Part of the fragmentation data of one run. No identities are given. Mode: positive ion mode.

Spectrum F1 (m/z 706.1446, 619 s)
main peaks [> 15 %]: m/z 226.9527 / 686.8007 / 687.1382 / 687.4714 / 687.8085 / 706.1514
other peaks [≤ 15 %]: m/z 90.9760 / 158.9647 / 362.9296 / 365.1401 / 430.9164 / 688.1374 / 704.4738

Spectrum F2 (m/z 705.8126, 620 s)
main peaks [> 15 %]: m/z 226.9518 / 365.1383 / 686.8058 / 687.1399 / 687.4732 / 687.8017 / 705.8128
other peaks [≤ 15 %]: m/z 158.9636 / 362.9212 / 430.9139 / 498.8993 / 688.1360 / 704.1672

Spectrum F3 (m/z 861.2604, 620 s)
main peaks [> 15 %]: m/z 861.2662
other peaks [≤ 15 %]: m/z 226.9480 / 409.2755 / 430.9107 / 802.8938 / 803.2133 / 803.5548 / 803.8838 / 803.9178 / 857.5800 / 857.6730 / 858.0775 / 858.6772 / 859.6246

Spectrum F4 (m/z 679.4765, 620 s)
main peaks [> 15 %]: m/z 247.8293 / 267.1768 / 337.1049 / 365.1360 / 389.2512 / 409.2695 / 438.2872 / 447.2996 / 467.3121 / 525.3544 / 677.4108
other peaks [≤ 15 %]: m/z 99.0798 / 439.2100 / 496.3394

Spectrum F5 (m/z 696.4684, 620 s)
main peaks [> 15 %]: m/z 117.0932 / 158.9623 / 226.9534 / 696.4694
other peaks [≤ 15 %]: m/z 216.9241 / 294.9560 / 311.2997 / 352.8951 / 389.2557 / 505.3363 / 630.5422 / 692.7938 / 693.1317 / 693.4376

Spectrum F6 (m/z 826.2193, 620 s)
main peaks [> 15 %]: m/z 226.9548 / 802.8842 / 803.2234 / 803.5540 / 803.8961 / 804.2292
other peaks [≤ 15 %]: m/z 164.1429 / 778.6268 / 802.5463 / 804.5576 / 822.2289 / 822.5807 / 822.8801 / 823.5509

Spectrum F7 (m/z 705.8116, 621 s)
main peaks [> 15 %]: m/z 226.9514 / 430.9152 / 686.8078 / 687.1418 / 687.4719 / 687.8083 / 705.8126
other peaks [≤ 15 %]: m/z 158.9650 / 294.9458 / 362.9260 / 365.1345 / 498.9024 / 688.1458 / 702.5322

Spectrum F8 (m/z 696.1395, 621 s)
main peaks [> 15 %]: m/z 226.9522 / 693.5682 / 696.1384
other peaks [≤ 15 %]: m/z 158.9660 / 216.9238 / 311.2996 / 389.2294 / 420.8839 / 652.2108 / 679.4670 / 692.4714 / 693.4634 / 694.4894 / 694.5555

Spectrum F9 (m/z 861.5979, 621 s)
main peaks [> 15 %]: m/z 861.6008
other peaks [≤ 15 %]: m/z 226.9520 / 556.8610 / 802.8901 / 803.2314 / 803.5558 / 803.8900 / 842.2646 / 857.6834 / 858.6677 / 859.2807 / 859.6030 / 859.9455 / 860.0582

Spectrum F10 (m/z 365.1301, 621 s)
main peaks [> 15 %]: m/z 90.9777 / 158.9646 / 226.9514 / 243.1007
other peaks [≤ 15 %]: m/z 162.9944 / 227.9544 / 227.9778 / 298.9763 / 363.1710 / 363.2545

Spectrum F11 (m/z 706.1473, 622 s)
main peaks [> 15 %]: m/z 226.9521 / 430.9145 / 686.8078 / 687.1400 / 687.4730 / 687.8085 / 706.1506
other peaks [≤ 15 %]: m/z 158.9637 / 362.9263 / 365.1349 / 366.1379 / 498.8999 / 688.1456 / 704.4869

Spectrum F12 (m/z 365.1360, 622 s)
main peaks [> 15 %]: m/z 365.1362
other peaks [≤ 15 %]: m/z 90.9768 / 158.9634 / 184.8843 / 226.9116 / 226.9514 / 227.9559 / 228.9606 / 230.0971 / 243.1016 / 268.2974 / 318.1983 / 337.3582 / 363.2410

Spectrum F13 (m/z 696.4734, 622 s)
main peaks [> 15 %]: m/z 226.9521 / 696.4697
other peaks [≤ 15 %]: m/z 158.9640 / 197.1160 / 337.1115 / 420.8895 / 490.9687 / 509.8179 / 693.1310 / 693.4946 / 693.5645 / 694.4793 / 694.5616 / 694.6516

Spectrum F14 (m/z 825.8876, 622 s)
main peaks [> 15 %]: m/z 226.9533 / 802.8876 / 803.2213 / 803.5566 / 803.8956 / 804.2171
other peaks [≤ 15 %]: m/z 90.9750 / 802.1959 / 804.5813 / 821.5489 / 821.8959 / 822.2301 / 822.5438 / 823.5349

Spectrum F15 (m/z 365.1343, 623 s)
main peaks [> 15 %]: m/z 365.1359
other peaks [≤ 15 %]: m/z 90.9774 / 158.9412 / 158.9644 / 159.9667 / 226.9530 / 227.9513 / 243.0966 / 363.1710 / 363.2437

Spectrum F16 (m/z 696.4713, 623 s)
main peaks [> 15 %]: m/z 158.9644 / 226.9506 / 693.5790 / 696.4700
other peaks [≤ 15 %]: m/z 99.0818 / 200.1224 / 362.9261 / 385.2382 / 422.8816 / 630.5464 / 675.4547 / 692.8066 / 693.4520 / 694.8172

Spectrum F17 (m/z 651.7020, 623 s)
main peaks [> 15 %]: m/z 337.1042 / 338.1078 / 651.6951
other peaks [≤ 15 %]: m/z 158.9647 / 226.9503 / 339.1157 / 496.8322 / 648.1074 / 648.4328 / 649.4114 / 649.4448

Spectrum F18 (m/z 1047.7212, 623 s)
main peaks [> 15 %]: m/z 226.9523 / 1018.7109 / 1019.2034 / 1047.7233
other peaks [≤ 15 %]: m/z 362.9229 / 382.1255 / 430.9140 / 480.8210 / 907.8239 / 1019.7086 / 1023.6835 / 1044.2228 / 1044.7375 / 1045.7922

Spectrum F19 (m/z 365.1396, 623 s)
main peaks [> 15 %]: m/z 365.1375
other peaks [≤ 15 %]: m/z 90.9770 / 158.9658 / 226.9533 / 227.9537 / 228.9605 / 243.0987 / 243.1289 / 363.2138 / 363.2416

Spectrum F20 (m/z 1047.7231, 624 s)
main peaks [> 15 %]: m/z 226.9517 / 1018.7039 / 1047.7230
other peaks [≤ 15 %]: m/z 87.0464 / 186.1296 / 227.9560 / 362.9157 / 430.8978 / 770.8427 / 1019.2259 / 1019.7287 / 1044.2330 / 1045.2540 / 1045.7618

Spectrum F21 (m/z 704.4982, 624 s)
main peaks [> 15 %]: m/z 158.9642 / 226.9530 / 365.1374 / 430.9122 / 498.8958 / 686.8012 / 687.1381 / 687.4819
other peaks [≤ 15 %]: m/z 226.9075 / 233.1756 / 362.9283 / 669.4469 / 690.1398 / 701.5397

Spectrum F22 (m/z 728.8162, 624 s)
main peaks [> 15 %]: m/z 685.4380 / 686.4391 / 687.4487 / 705.4870 / 705.8102 / 706.1512 / 706.4862 / 706.8218
other peaks [≤ 15 %]: m/z 663.4890 / 686.8101 / 687.1303 / 725.1670 / 725.4943 / 725.8235

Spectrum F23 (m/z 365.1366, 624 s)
main peaks [> 15 %]: m/z 365.1373
other peaks [≤ 15 %]: m/z 90.9779 / 158.9632 / 159.9682 / 163.0015 / 193.8663 / 226.9532 / 227.9535 / 243.1024 / 296.9582 / 298.9726 / 363.1715 / 363.2093 / 363.2529

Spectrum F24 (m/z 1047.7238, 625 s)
main peaks [> 15 %]: m/z 1047.7251
other peaks [≤ 15 %]: m/z 158.9694 / 226.9541 / 362.9286 / 430.9243 / 1018.7023 / 1019.2156 / 1019.7049 / 1023.7006 / 1024.1949 / 1024.7056 / 1044.7090 / 1045.2292 / 1045.7200

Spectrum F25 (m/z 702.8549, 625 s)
main peaks [> 15 %]: m/z 158.9664 / 226.9523 / 362.9274 / 365.1370 / 430.9146 / 698.9521 / 699.4820
other peaks [≤ 15 %]: m/z 294.9381 / 387.2379 / 389.2518 / 498.8999 / 563.3725 / 670.4510 / 699.9537

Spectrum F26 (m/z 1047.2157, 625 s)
main peaks [> 15 %]: m/z 1047.2125
other peaks [≤ 15 %]: m/z 226.9534 / 362.9285 / 363.9313 / 770.8426 / 838.8640 / 1018.7159 / 1019.2084 / 1019.7068 / 1023.7021 / 1024.1895 / 1044.2570 / 1044.7111 / 1045.2372

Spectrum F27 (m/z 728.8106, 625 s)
main peaks [> 15 %]: m/z 685.4369 / 686.4393 / 687.4450 / 705.4880 / 705.8100 / 706.1518 / 706.4877 / 706.8157 / 707.1719
other peaks [≤ 15 %]: m/z 686.8026 / 704.9699 / 707.8210 / 725.1589 / 725.5009

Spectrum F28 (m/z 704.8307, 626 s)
main peaks [> 15 %]: m/z 90.9760 / 158.9643 / 226.9517 / 362.9245 / 365.1389 / 430.9150 / 447.2973 / 467.3121 / 498.9031 / 686.7982 / 687.1435 / 687.4745
other peaks [≤ 15 %]: m/z 294.9354 / 701.4912

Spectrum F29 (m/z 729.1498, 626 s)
main peaks [> 15 %]: m/z 685.4380 / 686.4404 / 687.4439 / 705.4697 / 705.8077 / 706.1448 / 706.4836 / 706.8205 / 707.1597 / 727.4771
other peaks [≤ 15 %]: m/z 226.9546 / 707.4830 / 725.4921 / 727.5614

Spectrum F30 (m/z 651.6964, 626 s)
main peaks [> 15 %]: m/z 337.1061 / 338.1095 / 651.7012
other peaks [≤ 15 %]: m/z 233.0753 / 339.1089 / 648.0995 / 648.4368 / 648.5314 / 648.7851 / 649.4072 / 649.4585

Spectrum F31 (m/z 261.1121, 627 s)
main peaks [> 15 %]: m/z 90.9768 / 149.0615 / 190.0913 / 206.1095 / 245.1639

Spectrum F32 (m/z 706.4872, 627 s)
main peaks [> 15 %]: m/z 706.4862
other peaks [≤ 15 %]: m/z 226.9516 / 362.9258 / 365.1369 / 430.9128 / 498.9012 / 686.8047 / 687.1368 / 687.4721 / 687.8226 / 704.1600 / 704.4846 / 704.8317 / 704.9689

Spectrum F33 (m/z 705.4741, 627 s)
main peaks [> 15 %]: m/z 226.9523 / 705.4718
other peaks [≤ 15 %]: m/z 117.0911 / 158.9649 / 294.9395 / 305.8698 / 362.9273 / 365.1378 / 430.9129 / 498.9056 / 686.8036 / 687.1420 / 687.4719 / 690.1379

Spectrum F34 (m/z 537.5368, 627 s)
main peaks [> 15 %]: m/z 282.2792 / 283.2803 / 299.3059 / 537.5395
other peaks [≤ 15 %]: m/z 90.9783 / 226.9496 / 249.1721 / 254.2474 / 281.2959 / 284.2887 / 300.3203 / 337.1097

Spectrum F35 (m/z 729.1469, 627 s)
main peaks [> 15 %]: m/z 685.4395 / 686.4406 / 705.4740 / 705.8049 / 706.1484 / 706.4885 / 706.8184 / 707.1543 / 727.4759
other peaks [≤ 15 %]: m/z 226.9526 / 687.4437 / 707.4886 / 725.8246 / 727.5679

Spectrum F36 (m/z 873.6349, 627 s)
main peaks [> 15 %]: m/z 226.9503 / 559.5195 / 560.5199
other peaks [≤ 15 %]: m/z 158.9653 / 337.1044 / 561.5170 / 566.8934 / 803.2230 / 849.5719 / 870.5989 / 870.9250

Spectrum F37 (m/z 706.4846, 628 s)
main peaks [> 15 %]: m/z 706.4850
other peaks [≤ 15 %]: m/z 87.0441 / 186.1243 / 226.9506 / 305.8715 / 362.9270 / 365.1378 / 430.9167 / 438.2865 / 686.8022 / 687.1362 / 687.4670 / 704.4957 / 704.8353

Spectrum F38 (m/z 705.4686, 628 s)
main peaks [> 15 %]: m/z 226.9508 / 365.1364 / 705.4719
other peaks [≤ 15 %]: m/z 158.9635 / 305.8723 / 362.9261 / 366.1404 / 389.2471 / 430.9125 / 498.9016 / 563.3744 / 686.7928 / 687.1367 / 703.8107

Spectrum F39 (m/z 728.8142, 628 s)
main peaks [> 15 %]: m/z 685.4362 / 686.4412 / 706.1484 / 706.4857 / 706.8179 / 707.1568
other peaks [≤ 15 %]: m/z 226.9499 / 687.4361 / 705.4829 / 705.8030 / 707.4969 / 725.1635 / 725.5073 / 725.5907

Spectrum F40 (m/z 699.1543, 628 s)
main peaks [> 15 %]: m/z 117.0903 / 158.9636 / 226.9505 / 362.9268 / 389.2383 / 409.2599 / 430.9129 / 467.3138 / 559.5142 / 696.1360 / 696.4753 / 696.8029 / 697.1335 / 697.4749

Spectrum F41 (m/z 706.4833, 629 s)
main peaks [> 15 %]: m/z 706.4834
other peaks [≤ 15 %]: m/z 87.0442 / 226.9511 / 267.1777 / 325.2212 / 362.9241 / 365.1351 / 430.9135 / 686.8036 / 687.1482 / 687.4778 / 704.4850 / 704.8313 / 704.9791

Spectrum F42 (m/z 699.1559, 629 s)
main peaks [> 15 %]: m/z 117.0947 / 158.9650 / 226.9496 / 409.2626 / 430.9096 / 467.3083 / 560.5194 / 696.1355 / 696.4675 / 696.8090
other peaks [≤ 15 %]: m/z 313.1980 / 559.5164 / 679.4606 / 697.1301

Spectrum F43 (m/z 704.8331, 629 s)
main peaks [> 15 %]: m/z 158.9628 / 226.9494 / 331.2119 / 362.9264 / 365.1348 / 389.2522 / 430.9156 / 498.9064 / 701.5101 / 702.5279
other peaks [≤ 15 %]: m/z 215.1468 / 447.3015 / 621.4286 / 679.4587

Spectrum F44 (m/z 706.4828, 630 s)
main peaks [> 15 %]: m/z 706.4840
other peaks [≤ 15 %]: m/z 158.9668 / 226.9502 / 267.1722 / 362.9214 / 365.1357 / 430.9097 / 679.4551 / 686.8004 / 687.1252 / 704.1517 / 704.4744 / 704.8321 / 704.9698

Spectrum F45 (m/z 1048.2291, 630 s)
main peaks [> 15 %]: m/z 1046.7020 / 1048.2271
other peaks [≤ 15 %]: m/z 226.9498 / 505.3240 / 969.6564 / 1018.7101 / 1023.6996 / 1024.7025 / 1044.2020 / 1044.7386 / 1045.2548 / 1045.3983 / 1045.7654 / 1046.2646

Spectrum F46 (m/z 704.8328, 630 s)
main peaks [> 15 %]: m/z 99.0797 / 158.9634 / 226.9511 / 247.8257 / 305.8747 / 362.9262 / 365.1349 / 389.2484 / 409.2702 / 430.9149 / 438.2882 / 621.4131 / 701.5375 / 704.8248

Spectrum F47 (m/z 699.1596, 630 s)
main peaks [> 15 %]: m/z 81.0324 / 117.0901 / 158.9638 / 226.9497 / 305.8672 / 362.9267 / 389.2475 / 430.9145 / 438.2875 / 447.2878 / 467.8082 / 696.1310 / 696.4726 / 696.7973

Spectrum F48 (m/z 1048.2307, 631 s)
main peaks [> 15 %]: m/z 1046.7064 / 1048.2301
other peaks [≤ 15 %]: m/z 87.0451 / 226.9530 / 371.2381 / 795.5427 / 1018.6738 / 1023.7064 / 1024.2048 / 1044.2363 / 1045.2354 / 1045.6636 / 1045.7554 / 1046.2433

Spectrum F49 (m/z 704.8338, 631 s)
main peaks [> 15 %]: m/z 117.0914 / 158.9648 / 226.9506 / 306.2031 / 313.1989 / 325.2194 / 365.1367 / 430.9109 / 447.2912 / 496.3290 / 525.3591 / 561.3589 / 679.4620 / 701.5054

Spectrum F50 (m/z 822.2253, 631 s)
main peaks [> 15 %]: m/z 802.8845 / 803.2222 / 803.5551 / 803.8949 / 822.2198
other peaks [≤ 15 %]: m/z 226.9472 / 503.3293 / 706.1481 / 785.5317 / 786.0208 / 802.5583 / 803.7609 / 804.2166 / 820.5580

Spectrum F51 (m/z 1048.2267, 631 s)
main peaks [> 15 %]: m/z 1046.7002 / 1048.2278
other peaks [≤ 15 %]: m/z 226.9492 / 337.1060 / 498.9122 / 1018.1857 / 1044.2198 / 1044.7234 / 1045.2543 / 1045.6483 / 1045.7565 / 1046.2491 / 1046.4000 / 1046.5419

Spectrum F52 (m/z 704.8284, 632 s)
main peaks [> 15 %]: m/z 226.9506 / 362.9217 / 363.9033 / 365.1339 / 366.1390 / 389.2516 / 409.2671 / 430.9118 / 447.2949 / 467.3130 / 498.8914 / 563.3752 / 621.4167 / 679.4577

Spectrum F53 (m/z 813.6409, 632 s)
main peaks [> 15 %]: m/z 150.1263 / 813.6418
other peaks [≤ 15 %]: m/z 90.9764 / 158.9646 / 226.9495 / 337.1038 / 404.9158 / 706.1501 / 810.5362 / 811.2441 / 811.3751 / 811.5602 / 811.6166 / 811.7555

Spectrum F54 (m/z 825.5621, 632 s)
main peaks [> 15 %]: m/z 802.8877 / 803.2193 / 803.5515 / 803.8896 / 821.5578 / 821.8882 / 822.2158 / 822.5643 / 822.8893
other peaks [≤ 15 %]: m/z 226.9520 / 804.2184 / 804.5569 / 823.2354 / 823.5294

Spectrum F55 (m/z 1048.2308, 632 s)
main peaks [> 15 %]: m/z 1048.2292
other peaks [≤ 15 %]: m/z 158.9624 / 226.9516 / 563.3807 / 621.4252 / 1023.7101 / 1024.1842 / 1044.7239 / 1045.2465 / 1045.7477 / 1046.2520 / 1046.5338 / 1046.5958 / 1046.7000

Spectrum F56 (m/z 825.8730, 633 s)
main peaks [> 15 %]: m/z 802.8833 / 803.2198 / 803.5490 / 803.8932 / 804.2214 / 821.5565 / 821.8884 / 822.2290 / 822.5601
other peaks [≤ 15 %]: m/z 226.9529 / 822.9064 / 823.2010 / 823.2427 / 823.5586

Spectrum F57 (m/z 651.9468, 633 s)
main peaks [> 15 %]: m/z 337.1036 / 338.1096 / 651.9470
other peaks [≤ 15 %]: m/z 158.9651 / 226.9485 / 339.1181 / 362.9236 / 632.4068 / 648.4443 / 649.4421

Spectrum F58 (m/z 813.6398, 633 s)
main peaks [> 15 %]: m/z 150.1274 / 813.6433
other peaks [≤ 15 %]: m/z 101.0978 / 151.1323 / 158.9627 / 200.9532 / 226.9521 / 362.9272 / 743.5363 / 810.5749 / 811.3036 / 811.5482 / 811.6754 / 812.0684

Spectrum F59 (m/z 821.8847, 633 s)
main peaks [> 15 %]: m/z 226.9559 / 802.8850 / 803.2214 / 803.5505 / 803.8924 / 821.8918
other peaks [≤ 15 %]: m/z 90.9762 / 362.9259 / 706.5237 / 786.0114 / 798.5571 / 803.4736 / 804.2207 / 808.9637

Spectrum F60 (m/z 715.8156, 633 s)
main peaks [> 15 %]: m/z 226.9526 / 362.9286 / 712.1475 / 712.5991 / 713.1467 / 715.8116
other peaks [≤ 15 %]: m/z 158.9623 / 265.9597 / 447.8932 / 505.3372 / 630.4541 / 713.4421 / 713.5355 / 713.8239

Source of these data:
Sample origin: Homo sapiens
MS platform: maXis
Preparation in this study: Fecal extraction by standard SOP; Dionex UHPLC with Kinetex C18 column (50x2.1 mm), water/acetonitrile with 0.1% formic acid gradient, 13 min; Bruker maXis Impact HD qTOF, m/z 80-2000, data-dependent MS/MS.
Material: feces
Dataset: Danone fermentation study
Keywords: fecal, fermentation, fermented foods
Accession: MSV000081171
